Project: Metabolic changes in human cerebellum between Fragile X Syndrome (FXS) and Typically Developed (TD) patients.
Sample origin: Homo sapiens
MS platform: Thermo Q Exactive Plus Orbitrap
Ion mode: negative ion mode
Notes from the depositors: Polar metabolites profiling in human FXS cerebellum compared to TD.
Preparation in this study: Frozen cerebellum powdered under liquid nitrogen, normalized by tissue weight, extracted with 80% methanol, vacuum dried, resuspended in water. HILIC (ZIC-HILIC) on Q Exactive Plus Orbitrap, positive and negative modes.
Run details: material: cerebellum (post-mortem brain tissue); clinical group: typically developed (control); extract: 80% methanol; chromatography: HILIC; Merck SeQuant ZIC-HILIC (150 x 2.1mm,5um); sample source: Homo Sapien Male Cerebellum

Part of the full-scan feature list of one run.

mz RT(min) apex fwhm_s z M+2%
116.930 10.35 8.7e4 7 - -
116.923 10.35 3.3e4 12 - -
200.173 10.35 2.2e4 7 - -
107.035 10.37 1.8e5 16 - -
132.056 10.37 1.4e5 18 - -
120.056 10.37 5.9e4 18 - -
130.040 10.37 4.2e4 16 - -
105.045 10.37 4.1e4 15 - -
122.035 10.37 4.0e4 16 - -
135.894 10.37 3.8e4 31 - -
358.948 10.37 3.5e4 12 - -
186.078 10.37 3.4e4 12 - -
147.067 10.37 3.3e4 6 - -
107.043 10.37 3.2e4 16 - -
202.073 10.37 2.6e4 6 - -
162.066 10.37 2.3e4 6 - -
167.070 10.37 2.2e4 9 - -
100.003 10.40 2.3e4 7 - -
481.001 10.42 1.8e5 10 1 39
136.051 10.42 6.2e4 13 - -
82.028 10.42 5.9e4 29 - -
134.035 10.42 4.4e4 13 - -
124.050 10.42 3.7e4 13 - -
108.020 10.42 2.9e4 9 - -
175.062 10.42 2.6e4 13 - -
125.035 10.42 2.3e4 12 - -
401.061 10.45 1.9e5 10 1 -
325.066 10.45 1.7e5 11 - -
163.062 10.45 6.1e4 12 - -
425.081 10.45 5.6e4 11 - -
200.056 10.45 3.5e4 9 - -
380.985 10.45 3.0e4 9 - -
401.015 10.45 1.1e5 9 1 -
629.276 10.45 4.2e4 10 1 -
615.260 10.45 3.5e4 9 1 -
607.175 10.45 2.4e4 7 1 -
643.292 10.45 2.4e4 10 1 -
151.037 10.47 2.1e5 12 2 -
423.043 10.47 7.2e4 11 1 -
424.991 10.47 2.3e4 12 1 -
363.022 10.47 2.2e4 12 - -
275.089 10.48 1.0e5 10 1 -
341.039 10.48 4.0e4 12 1 -
438.083 10.48 3.1e4 8 - -
143.915 10.50 1.8e5 66 - -
120.065 10.50 1.4e5 7 - -
145.050 10.50 8.5e4 45 - -
130.032 10.50 8.1e4 12 - -
115.002 10.50 4.9e4 37 - -
118.040 10.50 4.3e4 12 - -
386.006 10.50 3.5e4 9 - -
326.069 10.50 2.7e4 10 - -
445.025 10.50 2.7e4 12 1 -
456.981 10.50 2.5e4 9 1 -
138.019 10.50 2.5e4 22 - -
629.157 10.50 2.4e4 7 - -
211.170 10.50 2.3e4 7 - -
359.003 10.50 2.3e4 12 - -
347.047 10.50 3.2e4 12 1 -
116.923 10.52 3.6e4 7 - -
207.139 10.52 2.3e4 10 - -
135.894 10.54 3.5e4 86 - -
162.913 10.54 2.1e4 9 - -
201.135 10.57 5.0e4 15 - -
164.954 10.57 2.4e4 47 - -
111.055 10.57 2.4e4 28 - -
84.008 10.59 1.9e5 9 - -
206.046 10.59 2.7e4 32 - -
152.071 10.59 2.1e4 21 - -
180.951 10.62 2.1e4 20 - -
289.068 10.62 4.2e4 10 - -
184.985 10.64 8.7e4 34 - -
260.026 10.64 4.2e4 12 1 -
281.005 10.67 5.1e4 9 - -
260.078 10.67 4.6e4 9 1 -
91.029 10.67 4.6e4 4 - -
125.060 10.69 2.3e4 25 - -
358.948 10.70 3.4e4 11 1 -
101.060 10.72 1.5e5 26 - -
116.923 10.72 3.6e4 7 - -
183.138 10.72 2.5e4 75 - -
107.035 10.74 2.1e5 12 - -
120.065 10.74 1.3e5 4 - -
91.029 10.74 6.6e4 6 - -
136.051 10.74 6.1e4 16 - -
122.035 10.74 5.7e4 6 - -
130.040 10.74 5.5e4 10 - -
134.035 10.74 5.3e4 6 - -
107.024 10.74 5.0e4 4 - -
150.066 10.74 4.4e4 12 - -
175.062 10.74 4.3e4 7 - -
186.078 10.74 4.2e4 6 - -
189.077 10.74 3.8e4 7 - -
213.149 10.74 3.5e4 227 - -
149.046 10.74 3.2e4 6 - -
224.916 10.74 3.1e4 21 - -
144.056 10.74 2.2e4 9 - -
182.931 10.76 2.1e4 19 - -
99.044 10.79 2.6e4 19 - -
105.045 10.79 2.4e4 9 - -
